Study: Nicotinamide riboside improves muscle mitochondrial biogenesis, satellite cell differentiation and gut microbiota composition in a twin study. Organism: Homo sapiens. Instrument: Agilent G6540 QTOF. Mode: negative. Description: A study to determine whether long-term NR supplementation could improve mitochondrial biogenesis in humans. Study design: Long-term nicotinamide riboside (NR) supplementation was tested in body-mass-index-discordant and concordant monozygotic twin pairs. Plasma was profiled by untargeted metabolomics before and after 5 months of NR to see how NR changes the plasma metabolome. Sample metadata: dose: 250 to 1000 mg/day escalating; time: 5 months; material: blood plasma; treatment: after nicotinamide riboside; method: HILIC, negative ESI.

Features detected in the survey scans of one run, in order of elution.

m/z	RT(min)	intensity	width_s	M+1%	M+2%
222.989	5.35	1.1e3	9	-	-
620.998	5.35	1.1e3	39	-	-
596.999	5.35	1.1e3	46	-	-
360.994	5.35	1.1e3	10	-	-
584.995	5.35	1.1e3	23	-	-
442.994	5.35	1.0e3	6	-	-
759.002	5.35	1.0e3	62	-	-
490.995	5.37	1.6e3	50	-	-
388.991	5.37	1.4e3	4	-	-
436.992	5.37	1.3e3	6	-	-
482.997	5.37	1.3e3	46	-	-
470.994	5.37	1.3e3	45	-	-
131.035	5.37	1.2e3	17	-	-
528.999	5.37	1.0e3	30	-	-
602.997	5.37	1.0e3	54	-	-
521.002	5.37	1.0e3	7	-	-
268.989	5.38	1.6e3	13	-	-
180.987	5.38	1.6e3	24	-	-
192.990	5.38	1.3e3	16	-	-
396.995	5.38	1.2e3	17	-	-
540.994	5.38	1.2e3	31	-	-
644.980	5.38	1.1e3	4	-	-
497.000	5.38	1.1e3	13	-	-
378.993	5.38	1.1e3	11	-	-
749.001	5.38	1.0e3	13	-	-
380.993	5.38	1.0e3	6	-	-
384.994	5.39	1.6e3	22	-	-
654.997	5.39	1.1e3	50	-	-
295.053	5.39	1.1e3	13	-	-
468.998	5.39	1.1e3	6	-	-
476.992	5.39	1.1e3	7	-	-
460.993	5.39	1.1e3	9	-	-
719.000	5.39	1.1e3	45	-	-
612.996	5.39	1.1e3	23	-	-
304.989	5.40	1.5e3	4	-	-
71.014	5.40	1.4e3	14	-	-
422.998	5.40	1.2e3	9	-	-
558.996	5.40	1.1e3	32	-	-
209.004	5.40	1.1e3	6	-	-
600.998	5.40	1.0e3	34	-	-
